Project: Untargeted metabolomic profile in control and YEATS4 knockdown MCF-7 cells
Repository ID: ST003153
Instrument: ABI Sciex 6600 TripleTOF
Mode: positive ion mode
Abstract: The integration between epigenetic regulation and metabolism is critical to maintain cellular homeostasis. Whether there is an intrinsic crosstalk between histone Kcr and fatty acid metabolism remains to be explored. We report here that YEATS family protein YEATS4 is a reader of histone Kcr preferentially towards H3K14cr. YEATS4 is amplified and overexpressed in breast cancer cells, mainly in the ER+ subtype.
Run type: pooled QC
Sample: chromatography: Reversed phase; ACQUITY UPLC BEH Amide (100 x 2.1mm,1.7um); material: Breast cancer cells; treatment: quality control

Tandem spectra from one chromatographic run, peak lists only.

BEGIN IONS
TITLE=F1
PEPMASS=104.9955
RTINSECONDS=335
41.9568 100
64.0177 100
40.9722 86
43.0055 86
43.9861 86
45.9805 86
46.9615 86
48.9212 86
51.9946 86
62.9863 86
66.0098 86
70.0325 86
70.9363 86
73.0901 86
80.8883 86
80.9996 86
81.1097 86
87.9868 86
95.9461 86
97.0381 86
97.9887 86
99.0810 86
100.9531 86
102.0305 86
END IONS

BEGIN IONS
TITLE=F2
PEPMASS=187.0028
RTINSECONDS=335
104.9959 100
END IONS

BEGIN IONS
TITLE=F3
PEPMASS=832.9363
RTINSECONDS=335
668.9188 100
586.9193 61
750.9272 56
504.9127 18
709.9294 17
316.9300 9
269.0073 8
398.9342 8
422.8932 8
128.9575 7
480.9604 5
832.9321 5
END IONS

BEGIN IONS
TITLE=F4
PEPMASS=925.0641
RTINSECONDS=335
515.0271 100
597.0370 82
679.0470 42
433.0221 36
761.0511 17
269.0119 9
843.0498 7
END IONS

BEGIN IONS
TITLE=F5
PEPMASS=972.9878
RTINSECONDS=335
808.9698 100
890.9772 67
726.9708 53
849.9764 30
515.0239 24
644.9551 22
597.0336 18
269.0096 15
931.9782 12
767.9678 11
679.0397 11
972.9763 10
433.0279 7
562.9580 7
187.0042 7
761.0627 5
850.5010 5
891.4765 4
480.9574 4
END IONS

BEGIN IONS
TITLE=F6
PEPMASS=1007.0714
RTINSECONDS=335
679.0433 100
515.0335 80
843.0539 64
761.0433 37
597.0336 31
433.0192 12
925.0450 8
269.0119 6
808.9698 4
END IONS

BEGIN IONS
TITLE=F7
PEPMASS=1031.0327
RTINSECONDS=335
867.0238 100
785.0106 61
949.0239 51
703.0040 36
620.9908 12
515.0239 9
269.0050 8
679.0507 8
1031.0292 7
843.0580 6
538.9935 6
433.0221 5
761.0433 5
END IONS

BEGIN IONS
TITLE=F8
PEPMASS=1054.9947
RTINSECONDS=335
972.9894 100
890.9772 81
808.9738 39
931.9782 26
1054.9888 22
867.0320 20
726.9632 15
785.0027 14
932.4974 11
1013.9839 11
269.0096 11
703.0040 9
849.9724 9
949.0411 8
973.4805 8
644.9659 8
1014.5031 5
END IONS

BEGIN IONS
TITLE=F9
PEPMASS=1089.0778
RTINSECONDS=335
843.0498 100
761.0549 91
925.0579 78
679.0397 49
515.0271 46
597.0336 38
1007.0593 20
890.9814 16
433.0133 15
972.9719 13
1089.0753 6
1054.9843 5
269.0096 4
END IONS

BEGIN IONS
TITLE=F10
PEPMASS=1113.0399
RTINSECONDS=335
949.0239 100
1031.0427 58
867.0155 50
785.0146 33
1113.0398 20
515.0303 11
761.0433 10
703.0189 9
433.0250 9
269.0073 8
843.0539 7
925.0707 6
620.9908 6
597.0405 5
END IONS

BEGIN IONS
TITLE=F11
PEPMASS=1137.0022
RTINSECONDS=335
1055.0026 100
972.9894 71
1137.0093 42
890.9814 26
1013.9839 19
1095.9967 16
949.0239 14
808.9698 12
1031.0201 11
269.0073 10
1096.5085 10
1055.4865 9
867.0238 9
785.0106 8
1014.4897 7
931.9825 6
726.9594 5
END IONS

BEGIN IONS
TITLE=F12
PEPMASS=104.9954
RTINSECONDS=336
45.0457 100
45.9643 100
46.9904 100
49.0117 100
50.9269 100
52.9525 100
59.0695 100
64.0166 100
64.9759 100
71.0843 100
74.0484 100
77.0730 100
81.0578 100
86.1105 100
94.0789 100
95.8896 100
END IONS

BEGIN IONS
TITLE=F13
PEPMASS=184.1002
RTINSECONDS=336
102.0958 100
125.0252 100
58.0650 50
83.0026 50
86.1040 50
43.9805 43
48.9507 43
49.9369 43
54.9884 43
55.9619 43
59.9477 43
64.0200 43
64.9374 43
71.0405 43
71.8780 43
73.0384 43
73.8828 43
82.0630 43
85.9202 43
95.8538 43
120.0626 43
120.9389 43
127.9603 43
128.8473 43
134.1589 43
134.8516 43
135.1423 43
135.8211 43
END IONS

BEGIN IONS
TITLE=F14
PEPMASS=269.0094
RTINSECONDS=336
104.9959 100
END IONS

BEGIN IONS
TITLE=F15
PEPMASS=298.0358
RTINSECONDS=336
104.9959 100
134.0222 57
END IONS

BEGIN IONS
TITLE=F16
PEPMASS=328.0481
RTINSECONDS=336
164.0352 100
120.0056 52
62.9829 13
134.0238 6
END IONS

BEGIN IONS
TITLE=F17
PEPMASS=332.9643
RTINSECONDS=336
128.9574 100
164.0352 7
END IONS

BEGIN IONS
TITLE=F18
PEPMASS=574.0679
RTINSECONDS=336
328.0492 100
164.0370 85
128.9574 65
292.9743 58
246.0363 18
269.0049 5
END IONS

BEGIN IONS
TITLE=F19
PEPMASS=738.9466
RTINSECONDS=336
128.9590 100
269.0049 68
292.9671 43
187.0022 42
504.9094 42
328.0467 39
329.0529 37
574.9249 33
493.0618 24
615.9438 23
104.9974 19
515.0333 19
656.9380 19
164.0352 14
410.0532 14
422.9104 14
492.0731 14
574.0424 14
668.8968 14
411.0499 9
433.0278 9
434.0110 9
533.9415 9
534.4319 9
575.0900 9
586.9395 9
597.0574 9
610.8759 9
END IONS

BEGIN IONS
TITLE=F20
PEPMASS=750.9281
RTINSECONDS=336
586.9156 100
504.9126 64
668.9259 30
128.9574 21
422.8930 14
627.9125 8
292.9743 8
186.9984 6
269.0049 6
340.8842 5
545.8998 5
END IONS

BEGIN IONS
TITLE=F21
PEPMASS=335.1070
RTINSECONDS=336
335.1096 100
203.0592 8
128.9558 4
130.9697 2
245.0717 2
317.0851 2
42.9926 1
171.0198 1
175.9714 1
186.9292 1
199.2403 1
205.0708 1
52.9638 1
218.9261 1
223.2601 1
226.2498 1
228.7574 1
229.8982 1
231.1379 1
232.8525 1
234.8641 1
235.0709 1
235.9832 1
239.1501 1
245.2059 1
246.2259 1
246.7378 1
247.0049 1
END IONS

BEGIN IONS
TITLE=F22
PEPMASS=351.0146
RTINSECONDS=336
104.9959 100
187.0022 11
END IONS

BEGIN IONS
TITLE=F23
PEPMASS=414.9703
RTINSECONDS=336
104.9959 100
128.9590 46
187.0022 15
END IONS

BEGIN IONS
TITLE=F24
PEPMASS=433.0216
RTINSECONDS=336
104.9959 100
187.0022 87
269.0072 4
END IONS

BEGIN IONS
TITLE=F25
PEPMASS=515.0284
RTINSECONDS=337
269.0095 100
187.0022 66
104.9959 18
END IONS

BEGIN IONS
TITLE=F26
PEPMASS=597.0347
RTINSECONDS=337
269.0095 100
187.0003 17
104.9945 4
END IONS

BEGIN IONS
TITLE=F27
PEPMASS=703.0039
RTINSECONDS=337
292.9719 100
374.9767 44
456.9830 34
538.9901 16
128.9574 12
END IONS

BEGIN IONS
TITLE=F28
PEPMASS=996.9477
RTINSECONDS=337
292.9671 100
914.9507 89
374.9795 67
832.9440 64
456.9860 48
996.9562 41
750.9423 40
538.9966 25
873.9397 25
955.9372 20
668.9150 16
128.9590 14
269.0141 12
874.4467 7
726.9630 6
833.4429 6
890.9896 6
915.4737 6
956.4543 6
END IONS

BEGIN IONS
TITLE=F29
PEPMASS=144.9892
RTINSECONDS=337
62.9841 100
59.0696 10
114.0361 10
58.0672 5
83.9735 5
113.0313 5
139.0670 5
42.9061 4
43.9675 4
45.9653 4
47.9306 4
60.9519 4
71.9282 4
72.8872 4
74.1053 4
75.0714 4
75.9630 4
77.0817 4
79.9935 4
82.8760 4
85.8786 4
92.0549 4
95.8925 4
96.0825 4
96.9994 4
97.1337 4
99.0224 4
100.0304 4
END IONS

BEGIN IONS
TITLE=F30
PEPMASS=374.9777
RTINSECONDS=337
128.9576 100
END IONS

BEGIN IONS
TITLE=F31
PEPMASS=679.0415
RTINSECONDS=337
269.0099 100
433.0225 60
351.0135 18
515.0308 12
187.0044 7
128.9560 5
END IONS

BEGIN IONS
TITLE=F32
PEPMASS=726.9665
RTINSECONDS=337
480.9486 100
562.9519 70
398.9318 46
316.9403 30
269.0076 25
644.9594 16
433.0255 12
128.9576 9
187.0083 5
351.0056 5
END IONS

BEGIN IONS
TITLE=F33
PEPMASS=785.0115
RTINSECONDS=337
538.9941 100
456.9836 75
620.9915 44
292.9723 41
374.9745 40
703.0084 8
128.9560 8
480.9394 7
398.9402 5
END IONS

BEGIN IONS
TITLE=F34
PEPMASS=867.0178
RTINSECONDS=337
620.9949 100
703.0047 96
538.9875 86
785.0193 41
456.9836 36
374.9827 18
644.9666 16
292.9651 13
562.9519 10
269.0053 6
END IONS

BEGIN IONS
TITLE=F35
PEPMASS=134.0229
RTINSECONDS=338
41.0451 100
42.9752 100
49.8982 100
50.0622 100
54.0236 100
55.0281 100
57.0894 100
57.9484 100
60.8949 100
63.0511 100
70.9305 100
71.9103 100
73.0565 100
81.0035 100
84.0714 100
88.0344 100
90.0434 100
94.8987 100
95.0096 100
102.9740 100
103.1152 100
109.0361 100
116.0803 100
123.0142 100
125.9936 100
131.8624 100
END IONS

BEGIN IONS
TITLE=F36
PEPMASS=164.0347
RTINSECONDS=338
62.9819 100
END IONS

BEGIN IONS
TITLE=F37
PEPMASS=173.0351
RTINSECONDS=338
62.9841 100
51.9065 50
46.9423 25
89.0142 25
96.0026 25
100.9998 25
106.0528 25
55.0552 21
56.9153 21
62.0640 21
66.9506 21
68.0545 21
68.9408 21
70.9589 21
74.0376 21
75.9164 21
77.0385 21
82.0554 21
83.0501 21
85.0705 21
86.0663 21
120.0073 21
122.0124 21
123.0859 21
125.1212 21
126.9134 21
127.0417 21
131.9496 21
END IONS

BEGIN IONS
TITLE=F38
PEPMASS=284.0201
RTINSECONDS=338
120.0058 100
END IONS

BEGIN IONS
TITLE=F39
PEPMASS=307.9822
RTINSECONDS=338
128.9560 100
120.0058 8
END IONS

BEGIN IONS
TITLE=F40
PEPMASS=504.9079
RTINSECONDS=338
340.8951 100
128.9560 40
234.9225 26
422.9109 25
274.9198 11
316.9278 7
383.0016 7
120.0012 5
164.0372 5
250.9681 5
358.9091 5
364.8897 5
END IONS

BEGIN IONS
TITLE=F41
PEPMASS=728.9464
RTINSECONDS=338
586.9164 100
504.9101 99
438.9354 73
520.9321 50
128.9576 48
316.9378 40
668.9195 36
398.9430 30
602.9448 29
422.9109 26
480.9579 21
292.9723 16
356.9229 16
414.9661 16
524.9911 16
564.9477 16
120.0104 10
332.9679 10
446.8588 10
453.9573 10
481.9477 10
482.9571 10
543.8829 10
605.8124 10
623.3541 10
624.7479 10
628.9667 10
654.2365 10
END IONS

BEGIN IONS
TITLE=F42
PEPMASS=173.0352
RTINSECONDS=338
70.0678 100
173.0346 67
68.0521 33
101.0506 33
154.0127 33
41.9586 29
74.9996 29
76.0107 29
77.0410 29
79.9821 29
80.8884 29
84.0559 29
87.0875 29
122.0186 29
123.0890 29
129.0341 29
132.9085 29
133.8239 29
134.9986 29
138.8301 29
141.1363 29
143.0074 29
143.9181 29
144.9179 29
145.1531 29
147.0728 29
149.1251 29
149.9138 29
END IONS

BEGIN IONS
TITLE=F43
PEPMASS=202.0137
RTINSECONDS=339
120.0073 100
END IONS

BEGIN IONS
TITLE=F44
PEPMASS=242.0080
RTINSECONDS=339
62.9830 100
120.0057 84
141.9857 9
112.9685 7
117.9913 7
77.9652 4
98.9748 4
159.9926 4
END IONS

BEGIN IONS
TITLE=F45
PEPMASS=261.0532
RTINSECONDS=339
120.0057 100
164.0353 88
62.9830 30
END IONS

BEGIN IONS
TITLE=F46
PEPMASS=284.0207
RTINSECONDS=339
120.0073 100
END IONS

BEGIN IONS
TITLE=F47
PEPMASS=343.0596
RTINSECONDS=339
164.0353 100
120.0057 48
62.9830 6
END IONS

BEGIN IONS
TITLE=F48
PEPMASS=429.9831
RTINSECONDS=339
128.9575 100
164.0335 47
265.9757 26
120.0042 10
250.9546 10
84.9668 5
184.0983 5
234.9246 5
307.9922 5
END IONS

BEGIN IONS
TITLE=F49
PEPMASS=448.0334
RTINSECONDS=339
120.0073 100
202.0173 8
284.0233 6
128.9527 5
END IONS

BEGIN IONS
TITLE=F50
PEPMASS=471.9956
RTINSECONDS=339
128.9575 100
307.9798 21
120.0073 12
END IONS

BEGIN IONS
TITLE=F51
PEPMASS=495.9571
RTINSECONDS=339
234.9289 100
331.9402 97
316.9301 93
128.9607 68
329.9664 41
373.9898 15
347.9735 12
214.0629 9
351.9987 9
247.9580 6
265.9688 6
292.9601 6
321.8000 6
337.0164 6
413.9502 6
END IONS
